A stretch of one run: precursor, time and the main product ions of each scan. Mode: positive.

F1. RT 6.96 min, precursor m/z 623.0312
289.945 <7>
291.937 <5>
329.953 <6>
331.954 <14>
351.961 <7>
393.968 <28>
395.973 <5>
413.971 <11>
415.971 <18>
455.982 <20>
457.983 <6>
475.989 <25>
477.989 <36>
540.006 <100>
541.014 <14>
558.019 <34>
559.018 <6>
623.033 <76>

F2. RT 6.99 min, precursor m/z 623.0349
245.934 <7>
290.925 <6>
291.939 <5>
331.958 <7>
351.962 <13>
373.966 <7>
393.970 <30>
411.982 <5>
413.978 <12>
415.973 <17>
455.986 <20>
457.979 <7>
475.991 <24>
477.992 <33>
540.005 <100>
541.003 <12>
558.016 <35>
623.032 <91>

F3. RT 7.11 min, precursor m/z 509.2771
184.073 <6>
284.200 <5>
453.210 <16>
454.204 <11>
509.275 <100>

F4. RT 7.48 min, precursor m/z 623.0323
248.980 <6>
289.934 <8>
290.922 <7>
329.960 <6>
331.953 <21>
349.960 <6>
351.960 <10>
391.973 <6>
393.971 <16>
413.984 <19>
415.962 <18>
455.985 <27>
475.991 <29>
477.989 <42>
540.011 <100>
541.005 <11>
558.016 <37>
623.032 <80>

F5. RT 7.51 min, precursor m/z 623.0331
269.936 <8>
331.949 <17>
333.952 <7>
351.957 <6>
352.951 <6>
353.958 <6>
391.976 <8>
393.973 <23>
413.976 <16>
415.971 <15>
455.942 <6>
455.983 <19>
475.993 <31>
477.986 <36>
540.003 <100>
541.006 <13>
558.016 <27>
623.027 <78>

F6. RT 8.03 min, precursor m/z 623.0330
287.945 <9>
288.942 <6>
309.957 <8>
331.951 <15>
351.960 <7>
371.966 <6>
373.951 <6>
393.972 <25>
413.980 <20>
415.969 <15>
455.982 <26>
475.992 <19>
477.986 <42>
539.914 <7>
540.007 <100>
541.013 <13>
558.013 <21>
623.030 <82>

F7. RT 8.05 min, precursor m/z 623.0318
204.977 <10>
269.945 <11>
289.946 <13>
292.927 <8>
331.949 <19>
351.965 <11>
393.966 <26>
413.975 <12>
415.969 <19>
455.987 <17>
457.988 <8>
475.992 <26>
477.989 <42>
540.004 <100>
541.009 <15>
557.948 <8>
558.013 <35>
623.034 <75>

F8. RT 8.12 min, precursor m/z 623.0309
226.951 <11>
289.949 <9>
329.956 <7>
331.944 <15>
351.963 <9>
353.948 <7>
373.969 <9>
393.966 <18>
413.980 <24>
415.974 <24>
455.951 <12>
455.987 <21>
475.992 <18>
477.989 <44>
540.005 <99>
541.008 <14>
558.013 <31>
623.032 <100>

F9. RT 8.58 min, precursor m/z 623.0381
226.957 <12>
269.936 <9>
331.945 <16>
351.961 <15>
373.962 <15>
393.965 <27>
413.980 <17>
415.975 <16>
416.964 <10>
455.988 <14>
457.984 <15>
475.994 <22>
477.989 <43>
539.930 <9>
540.007 <82>
540.993 <12>
558.023 <32>
623.031 <100>

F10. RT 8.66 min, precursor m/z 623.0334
168.003 <15>
204.972 <17>
216.926 <26>
226.953 <19>
269.944 <14>
331.953 <23>
393.930 <15>
393.969 <26>
413.977 <22>
415.969 <21>
455.991 <19>
475.989 <38>
477.984 <56>
539.946 <28>
540.005 <100>
540.997 <18>
558.019 <43>
623.029 <100>

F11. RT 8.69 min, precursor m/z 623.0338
158.966 <20>
216.922 <23>
226.949 <23>
290.925 <15>
331.954 <13>
351.962 <15>
393.969 <34>
413.971 <18>
415.974 <19>
455.989 <27>
457.989 <14>
475.990 <26>
477.989 <49>
494.014 <12>
540.007 <94>
541.008 <22>
558.002 <30>
623.027 <100>

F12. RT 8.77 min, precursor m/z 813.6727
184.001 <3>
184.074 <100>
185.078 <9>
200.953 <11>
226.948 <13>
270.976 <3>
336.919 <5>
626.555 <3>

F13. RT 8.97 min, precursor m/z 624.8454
158.966 <7>
200.954 <6>
216.927 <8>
226.952 <20>
267.940 <3>
329.948 <3>
331.956 <5>
393.974 <6>
415.973 <3>
475.986 <6>
477.994 <7>
540.006 <15>
558.018 <8>
622.029 <100>
622.975 <7>
623.037 <23>

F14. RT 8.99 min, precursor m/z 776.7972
135.005 <8>
184.071 <100>
200.951 <44>
216.921 <14>
226.951 <23>
232.904 <8>
242.931 <6>
243.936 <6>
244.840 <6>
294.937 <6>
301.224 <7>
310.923 <9>
336.927 <12>
352.902 <6>
404.900 <6>
437.178 <7>
446.848 <6>
502.815 <5>

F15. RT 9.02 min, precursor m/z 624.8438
158.965 <11>
200.953 <5>
216.922 <6>
218.921 <5>
226.950 <12>
413.977 <4>
415.976 <6>
477.981 <6>
540.000 <18>
558.020 <6>
621.915 <7>
622.027 <100>
623.040 <22>

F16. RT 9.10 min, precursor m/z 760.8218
158.955 <6>
184.074 <100>
185.075 <10>
200.953 <9>
216.922 <20>
218.918 <6>
226.951 <23>
352.899 <7>
354.897 <4>
420.892 <4>

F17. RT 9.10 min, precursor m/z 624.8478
158.960 <13>
200.951 <10>
216.925 <15>
218.920 <7>
226.952 <21>
274.932 <5>
294.937 <4>
413.975 <6>
415.943 <4>
477.989 <10>
478.989 <4>
539.958 <4>
540.015 <12>
540.999 <4>
558.017 <4>
622.032 <100>
622.984 <6>
623.032 <23>

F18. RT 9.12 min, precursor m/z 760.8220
158.965 <10>
184.074 <100>
185.077 <12>
186.088 <4>
200.952 <14>
216.920 <24>
218.919 <10>
226.919 <8>
226.955 <35>
227.956 <4>
320.869 <3>
336.922 <3>
352.898 <6>
354.890 <5>
362.943 <4>
420.870 <3>

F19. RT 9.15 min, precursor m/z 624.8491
158.966 <5>
200.952 <6>
216.922 <13>
218.923 <4>
226.949 <11>
393.971 <3>
477.987 <9>
540.005 <13>
558.023 <7>
622.032 <100>
623.036 <23>

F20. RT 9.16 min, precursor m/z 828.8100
158.951 <12>
158.971 <19>
200.958 <18>
216.927 <41>
218.918 <11>
218.936 <11>
226.905 <10>
226.953 <100>
227.960 <7>
286.960 <12>
294.944 <7>
336.926 <9>
352.854 <7>
352.894 <23>
354.893 <14>
362.925 <15>
420.893 <16>
430.912 <9>

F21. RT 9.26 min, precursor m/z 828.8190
158.902 <5>
158.970 <14>
200.955 <18>
216.883 <6>
216.923 <53>
218.919 <17>
226.952 <100>
227.960 <5>
294.941 <24>
336.921 <10>
352.783 <5>
352.901 <27>
354.889 <7>
362.890 <6>
362.924 <6>
420.878 <24>
422.898 <8>
488.854 <7>

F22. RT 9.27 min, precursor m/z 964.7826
135.006 <8>
146.983 <11>
158.963 <10>
200.956 <12>
216.925 <16>
218.920 <13>
226.952 <100>
270.983 <8>
294.951 <10>
336.939 <8>
352.894 <23>
362.930 <21>
404.904 <10>
420.858 <13>
420.894 <15>
430.909 <25>
556.846 <10>
656.809 <9>

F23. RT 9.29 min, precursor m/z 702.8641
158.966 <18>
184.897 <4>
200.953 <9>
216.919 <6>
226.895 <5>
226.952 <100>
227.951 <4>
234.951 <4>
294.922 <6>
326.903 <3>
362.872 <5>
362.922 <14>
430.915 <4>
499.368 <3>

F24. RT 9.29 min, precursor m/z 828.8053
158.965 <14>
184.069 <5>
200.955 <13>
216.923 <39>
218.920 <12>
226.952 <100>
228.939 <5>
284.878 <6>
284.914 <8>
294.938 <14>
336.923 <6>
352.895 <21>
354.896 <12>
362.911 <7>
368.882 <5>
420.879 <13>
420.913 <10>
422.881 <6>

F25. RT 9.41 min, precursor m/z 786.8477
146.981 <11>
158.962 <10>
174.958 <13>
184.035 <11>
184.077 <100>
200.955 <23>
216.922 <22>
226.950 <28>
242.941 <11>
243.945 <11>
244.966 <8>
270.982 <8>
310.929 <19>
336.918 <14>
362.926 <12>
378.909 <11>
600.501 <11>
617.710 <8>

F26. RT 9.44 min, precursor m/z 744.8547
134.986 <6>
135.006 <10>
158.967 <16>
184.078 <8>
200.953 <100>
201.956 <6>
216.926 <10>
226.954 <41>
268.938 <6>
269.947 <5>
270.979 <20>
271.982 <5>
336.928 <31>
337.940 <6>
352.891 <7>
404.919 <5>
472.892 <5>
608.946 <4>

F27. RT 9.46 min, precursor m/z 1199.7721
200.945 <2>
218.928 <1>
226.949 <7>
228.961 <1>
352.894 <2>
420.872 <1>
430.894 <1>
488.869 <1>
516.909 <2>
556.699 <1>
1197.477 <1>
1197.760 <6>
1197.854 <1>
1199.778 <100>

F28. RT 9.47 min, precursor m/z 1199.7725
158.968 <2>
218.909 <1>
226.948 <4>
270.970 <2>
294.942 <1>
352.897 <1>
362.935 <1>
378.914 <1>
430.906 <1>
583.869 <1>
654.823 <1>
702.821 <1>
734.831 <1>
787.337 <1>
982.864 <1>
1197.666 <2>
1197.769 <3>
1199.773 <100>

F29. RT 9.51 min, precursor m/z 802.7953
135.005 <9>
146.984 <6>
149.005 <6>
158.964 <9>
177.090 <6>
200.953 <28>
216.918 <9>
226.950 <100>
227.951 <6>
256.967 <6>
270.981 <15>
294.941 <6>
336.923 <12>
362.915 <14>
394.888 <11>
430.917 <14>
472.906 <8>
640.818 <6>

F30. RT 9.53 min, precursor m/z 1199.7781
158.967 <10>
216.917 <8>
226.953 <41>
270.973 <4>
362.931 <8>
420.893 <15>
430.918 <9>
437.194 <5>
464.953 <4>
490.869 <5>
498.891 <7>
530.823 <6>
558.860 <7>
624.818 <5>
656.777 <4>
896.749 <5>
1197.765 <39>
1199.779 <100>

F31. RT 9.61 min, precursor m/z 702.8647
158.943 <3>
158.967 <35>
184.082 <3>
200.955 <5>
216.924 <9>
226.950 <100>
227.955 <3>
294.906 <4>
294.942 <6>
306.938 <3>
362.851 <4>
362.925 <16>
645.359 <7>

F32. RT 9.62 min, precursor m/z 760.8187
98.989 <5>
124.998 <5>
158.966 <18>
176.064 <7>
184.074 <75>
200.953 <19>
216.922 <43>
218.924 <25>
226.951 <100>
284.904 <6>
298.028 <6>
336.936 <6>
342.895 <6>
352.826 <5>
352.901 <25>
362.920 <7>
420.883 <12>
424.963 <5>

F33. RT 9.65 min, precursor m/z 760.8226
125.003 <4>
158.966 <18>
184.073 <48>
185.084 <10>
200.949 <15>
216.925 <45>
218.900 <4>
218.928 <7>
226.951 <100>
227.948 <5>
270.976 <5>
294.930 <5>
336.922 <6>
352.871 <6>
352.895 <9>
362.947 <4>
420.880 <7>
422.892 <4>

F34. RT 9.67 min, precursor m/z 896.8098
135.007 <9>
158.963 <11>
200.959 <13>
216.924 <33>
226.952 <100>
270.960 <10>
294.917 <9>
294.945 <11>
336.921 <12>
352.897 <18>
362.929 <23>
420.884 <27>
422.846 <9>
422.882 <9>
430.917 <23>
488.871 <10>
566.893 <10>
893.726 <8>

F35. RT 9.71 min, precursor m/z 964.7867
158.940 <8>
158.965 <10>
200.949 <13>
216.923 <26>
218.910 <11>
226.951 <100>
294.928 <10>
336.931 <9>
352.893 <20>
354.891 <17>
362.925 <17>
420.891 <23>
422.868 <7>
430.923 <14>
488.875 <16>
490.870 <7>
556.854 <7>
558.864 <8>

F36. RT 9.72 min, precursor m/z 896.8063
158.966 <19>
200.956 <16>
216.922 <23>
218.929 <8>
226.915 <13>
226.948 <100>
270.975 <9>
294.936 <14>
336.928 <6>
352.898 <16>
354.901 <8>
362.935 <12>
420.835 <6>
420.881 <22>
422.872 <10>
430.923 <7>
540.897 <6>
893.755 <6>

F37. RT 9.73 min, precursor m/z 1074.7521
158.964 <39>
200.955 <9>
216.924 <6>
218.922 <8>
226.953 <100>
336.924 <10>
352.892 <11>
362.928 <24>
394.878 <8>
404.919 <9>
430.905 <12>
461.172 <6>
462.874 <7>
474.918 <6>
566.839 <6>
599.887 <6>
634.863 <7>
848.676 <6>

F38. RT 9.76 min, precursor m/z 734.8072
135.000 <6>
158.966 <30>
184.078 <11>
190.924 <6>
200.952 <23>
216.914 <8>
226.951 <100>
258.944 <5>
268.962 <6>
270.976 <12>
294.943 <9>
326.896 <7>
328.891 <5>
336.930 <7>
362.914 <6>
362.937 <9>
413.996 <5>
430.913 <5>

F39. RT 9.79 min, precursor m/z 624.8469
158.966 <22>
176.063 <4>
200.953 <8>
216.925 <37>
218.911 <8>
226.950 <47>
294.943 <6>
311.291 <5>
340.356 <9>
393.964 <4>
416.940 <4>
476.005 <6>
477.884 <4>
477.983 <6>
540.003 <13>
557.985 <5>
622.031 <100>
623.034 <20>

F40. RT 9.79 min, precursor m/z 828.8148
158.964 <21>
200.955 <24>
216.924 <35>
218.915 <14>
226.955 <100>
227.950 <7>
268.947 <4>
284.912 <7>
286.893 <4>
294.924 <5>
352.896 <20>
354.882 <8>
362.925 <7>
377.990 <4>
420.885 <13>
422.898 <5>
430.904 <7>
488.870 <4>

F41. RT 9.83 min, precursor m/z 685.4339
685.152 <1>
685.433 <100>

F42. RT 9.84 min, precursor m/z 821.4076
156.148 <3>
158.964 <7>
200.951 <4>
216.920 <16>
218.915 <5>
226.951 <17>
270.966 <3>
685.288 <8>
685.435 <100>
686.325 <4>
686.439 <56>
687.354 <3>
687.439 <14>

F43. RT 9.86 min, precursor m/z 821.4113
158.967 <10>
162.995 <6>
200.949 <9>
216.919 <11>
218.920 <11>
226.953 <34>
284.912 <8>
336.916 <5>
344.866 <5>
354.878 <5>
410.857 <5>
420.887 <4>
685.337 <7>
685.436 <100>
686.315 <5>
686.443 <45>
687.439 <12>
726.463 <4>

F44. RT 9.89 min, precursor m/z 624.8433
158.965 <24>
200.955 <16>
216.925 <36>
218.924 <15>
226.951 <39>
227.951 <6>
285.959 <4>
312.298 <4>
340.335 <5>
340.360 <4>
415.974 <4>
475.997 <4>
540.010 <22>
558.018 <4>
621.872 <5>
621.931 <7>
622.032 <100>
623.036 <14>

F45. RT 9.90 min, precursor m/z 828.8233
135.003 <5>
158.967 <23>
166.104 <8>
200.949 <21>
216.924 <45>
218.920 <7>
226.952 <100>
228.952 <8>
294.921 <9>
299.138 <6>
336.927 <7>
352.894 <24>
353.925 <5>
354.890 <10>
362.927 <11>
420.879 <17>
422.868 <9>
430.916 <9>

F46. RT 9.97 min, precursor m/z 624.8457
158.966 <24>
200.957 <6>
216.922 <41>
218.922 <16>
226.951 <88>
287.942 <6>
311.285 <8>
340.345 <6>
393.977 <7>
415.969 <9>
455.977 <7>
475.970 <7>
477.992 <14>
540.006 <16>
558.030 <10>
622.028 <100>
622.988 <15>
623.038 <25>

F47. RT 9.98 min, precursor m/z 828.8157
135.004 <13>
158.969 <14>
200.946 <12>
216.888 <8>
216.924 <48>
218.919 <14>
226.951 <100>
227.949 <7>
270.975 <11>
294.932 <14>
336.924 <8>
352.901 <31>
354.896 <10>
362.929 <21>
420.879 <17>
422.881 <9>
430.893 <10>
488.859 <7>

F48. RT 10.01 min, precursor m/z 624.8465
158.965 <27>
200.955 <15>
216.925 <42>
218.920 <11>
226.951 <59>
311.293 <7>
331.953 <6>
340.359 <15>
393.966 <7>
455.979 <6>
457.984 <6>
475.989 <11>
477.995 <8>
540.011 <10>
557.990 <5>
622.029 <100>
622.965 <6>
623.028 <23>

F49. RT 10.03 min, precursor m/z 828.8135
135.001 <5>
158.965 <7>
200.945 <11>
216.921 <42>
218.927 <13>
226.952 <100>
227.956 <6>
243.944 <4>
270.989 <4>
284.916 <4>
294.936 <13>
352.896 <16>
362.923 <8>
420.851 <4>
420.886 <12>
422.881 <6>
430.920 <7>
540.897 <4>

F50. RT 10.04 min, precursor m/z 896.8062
158.968 <21>
200.953 <19>
216.922 <42>
218.918 <13>
226.950 <100>
243.948 <10>
270.973 <18>
294.907 <7>
294.933 <18>
336.928 <9>
352.896 <19>
362.922 <21>
420.852 <14>
420.883 <16>
422.884 <8>
430.891 <16>
472.911 <10>
556.867 <12>

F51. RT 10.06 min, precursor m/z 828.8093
158.966 <20>
200.956 <22>
216.922 <45>
218.920 <19>
226.954 <100>
227.957 <7>
270.978 <10>
294.934 <7>
336.930 <10>
352.901 <22>
354.897 <8>
362.934 <11>
378.928 <5>
420.888 <11>
422.867 <6>
430.902 <5>
556.852 <8>
556.902 <4>

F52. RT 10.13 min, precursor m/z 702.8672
158.967 <33>
200.952 <4>
226.891 <3>
226.953 <100>
227.959 <4>
294.935 <5>
362.930 <10>
430.923 <5>

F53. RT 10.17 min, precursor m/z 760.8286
158.968 <10>
184.070 <21>
200.952 <19>
216.923 <34>
218.924 <17>
226.951 <100>
227.959 <3>
266.964 <3>
270.966 <4>
286.974 <3>
294.942 <3>
336.921 <4>
352.893 <13>
354.882 <4>
362.874 <3>
362.920 <6>
420.885 <5>
430.907 <4>

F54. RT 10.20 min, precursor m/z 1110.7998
135.008 <10>
158.944 <7>
158.966 <15>
216.922 <6>
226.952 <100>
227.954 <6>
294.928 <15>
362.925 <29>
430.918 <37>
498.893 <23>
566.890 <22>
582.793 <7>
634.813 <5>
634.875 <7>
692.826 <6>
702.865 <9>
750.641 <6>
770.825 <7>

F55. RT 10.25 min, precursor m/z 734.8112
135.005 <10>
158.961 <43>
175.028 <6>
190.927 <5>
197.984 <6>
200.954 <16>
216.924 <8>
226.949 <100>
227.948 <6>
243.934 <11>
260.951 <9>
269.998 <6>
270.979 <14>
294.919 <10>
294.944 <6>
325.204 <6>
362.923 <11>
420.893 <5>

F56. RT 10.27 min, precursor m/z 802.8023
135.003 <12>
158.968 <15>
184.074 <6>
200.957 <22>
216.924 <10>
226.884 <6>
226.952 <100>
227.962 <8>
268.942 <5>
270.950 <5>
270.979 <12>
294.936 <7>
326.897 <5>
362.923 <19>
394.903 <6>
396.885 <7>
430.900 <9>
462.863 <6>

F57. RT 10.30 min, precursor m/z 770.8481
158.966 <15>
226.951 <100>
294.938 <11>
362.883 <4>
362.921 <16>
430.912 <7>

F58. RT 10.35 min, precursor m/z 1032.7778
158.968 <14>
175.029 <8>
216.926 <17>
226.951 <100>
270.973 <8>
336.945 <8>
342.915 <8>
352.894 <18>
362.928 <27>
420.865 <28>
430.911 <16>
431.903 <7>
490.871 <8>
556.877 <10>
558.866 <7>
626.803 <8>
692.827 <6>
694.835 <6>

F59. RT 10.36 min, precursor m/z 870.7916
134.997 <4>
158.967 <14>
200.950 <11>
216.922 <6>
226.953 <100>
227.950 <6>
243.942 <6>
255.991 <4>
270.981 <8>
294.943 <7>
326.896 <6>
327.226 <4>
336.927 <7>
352.877 <5>
362.932 <14>
394.883 <5>
430.911 <14>
615.502 <5>

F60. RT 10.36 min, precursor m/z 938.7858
158.966 <27>
162.050 <6>
176.068 <8>
200.947 <12>
216.923 <9>
226.952 <100>
260.943 <8>
270.005 <6>
270.978 <17>
326.864 <6>
326.904 <8>
336.930 <8>
362.922 <28>
394.892 <10>
420.874 <6>
430.916 <22>
462.861 <9>
779.797 <6>

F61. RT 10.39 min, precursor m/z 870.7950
135.003 <15>
158.967 <17>
200.932 <7>
200.955 <19>
226.952 <100>
227.957 <13>
256.958 <5>
268.953 <6>
270.982 <15>
294.935 <9>
328.876 <6>
336.931 <12>
362.926 <26>
420.883 <5>
430.908 <16>
462.859 <8>
472.907 <8>
615.507 <5>

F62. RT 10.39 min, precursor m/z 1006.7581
158.961 <18>
200.953 <11>
226.951 <100>
270.981 <10>
294.906 <8>
336.926 <18>
360.329 <12>
362.924 <32>
394.886 <9>
404.892 <8>
420.883 <10>
430.915 <29>
431.908 <8>
462.883 <9>
472.907 <10>
498.863 <10>
600.875 <7>
634.896 <11>

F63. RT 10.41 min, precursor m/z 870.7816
135.004 <11>
158.969 <24>
200.954 <18>
216.909 <6>
218.915 <8>
226.955 <100>
227.959 <5>
270.972 <18>
294.941 <9>
325.894 <5>
336.925 <13>
362.904 <11>
362.933 <9>
394.878 <5>
404.908 <5>
414.892 <5>
430.905 <20>
615.479 <5>

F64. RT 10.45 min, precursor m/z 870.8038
135.003 <5>
158.965 <16>
200.956 <12>
218.928 <5>
226.954 <100>
227.953 <5>
243.948 <5>
256.966 <4>
268.964 <4>
270.976 <14>
327.220 <4>
336.923 <6>
362.925 <12>
404.902 <5>
420.891 <4>
430.861 <8>
430.896 <5>
566.877 <4>

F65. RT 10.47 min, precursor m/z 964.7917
158.965 <20>
200.955 <16>
216.925 <24>
226.951 <100>
270.974 <14>
284.903 <8>
294.947 <9>
336.918 <11>
352.858 <11>
352.897 <28>
354.874 <8>
362.928 <23>
404.889 <10>
420.879 <31>
430.903 <14>
488.838 <8>
498.899 <8>
556.849 <9>

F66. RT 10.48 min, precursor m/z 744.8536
135.006 <22>
158.966 <11>
184.082 <5>
200.952 <100>
202.999 <3>
218.926 <6>
226.922 <4>
226.950 <27>
250.834 <3>
268.944 <4>
270.974 <24>
336.924 <21>
362.916 <4>
404.888 <5>
404.920 <5>
406.964 <4>
472.927 <5>
674.623 <4>

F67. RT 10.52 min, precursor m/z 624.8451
158.965 <19>
200.949 <16>
216.926 <35>
217.946 <5>
218.918 <10>
226.950 <40>
340.363 <6>
351.952 <5>
352.886 <7>
393.968 <5>
455.943 <6>
475.992 <7>
539.997 <20>
541.021 <5>
558.024 <5>
622.032 <100>
622.964 <8>
623.017 <15>

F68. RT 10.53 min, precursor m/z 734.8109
135.007 <12>
158.967 <27>
176.066 <5>
200.953 <21>
204.999 <4>
218.925 <5>
226.949 <100>
244.970 <6>
256.974 <5>
257.911 <4>
270.971 <8>
294.931 <9>
327.212 <4>
328.945 <4>
362.920 <9>
363.927 <4>
430.908 <13>
498.908 <5>

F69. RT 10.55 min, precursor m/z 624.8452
134.998 <5>
158.964 <25>
200.953 <38>
216.925 <44>
217.075 <7>
218.923 <16>
226.948 <67>
270.975 <6>
286.040 <5>
311.291 <14>
352.892 <5>
455.999 <6>
477.984 <9>
539.968 <8>
540.011 <16>
557.987 <5>
622.029 <100>
623.014 <21>

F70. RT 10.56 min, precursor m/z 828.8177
158.963 <17>
200.922 <10>
200.952 <11>
216.923 <41>
218.924 <10>
226.951 <100>
227.954 <7>
270.980 <17>
294.931 <9>
336.930 <15>
352.897 <37>
354.897 <15>
355.948 <7>
362.925 <23>
420.879 <17>
421.901 <9>
430.910 <21>
826.773 <5>

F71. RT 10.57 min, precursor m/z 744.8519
135.003 <19>
158.967 <6>
200.954 <100>
201.962 <6>
202.011 <4>
226.953 <36>
265.969 <4>
266.983 <4>
268.949 <4>
270.945 <5>
270.979 <34>
289.936 <4>
336.926 <28>
394.874 <4>
404.913 <9>
472.902 <5>
474.940 <4>
514.814 <4>

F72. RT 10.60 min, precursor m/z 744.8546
134.981 <8>
135.005 <19>
158.947 <6>
184.071 <8>
200.952 <100>
218.920 <7>
226.912 <6>
226.953 <41>
270.003 <11>
270.940 <9>
270.975 <33>
294.928 <7>
336.924 <26>
362.914 <6>
404.932 <10>
430.913 <6>
472.920 <10>
498.865 <7>

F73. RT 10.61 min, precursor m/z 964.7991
135.005 <11>
158.968 <12>
200.952 <12>
216.920 <15>
218.916 <11>
226.952 <100>
227.956 <11>
270.975 <10>
284.913 <9>
336.903 <8>
352.906 <29>
354.897 <13>
362.919 <20>
420.881 <21>
430.854 <9>
430.911 <38>
488.876 <12>
556.865 <12>

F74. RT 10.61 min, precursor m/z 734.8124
135.004 <5>
158.945 <6>
158.967 <34>
184.077 <5>
200.954 <16>
218.917 <6>
226.952 <100>
227.951 <5>
270.959 <6>
270.980 <6>
294.930 <14>
327.000 <5>
336.932 <8>
352.892 <4>
362.922 <14>
395.884 <5>
430.909 <6>
532.866 <4>

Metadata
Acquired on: maXis
Method: positive mode LC-MS/MS, maXis
Run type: blank
Dataset: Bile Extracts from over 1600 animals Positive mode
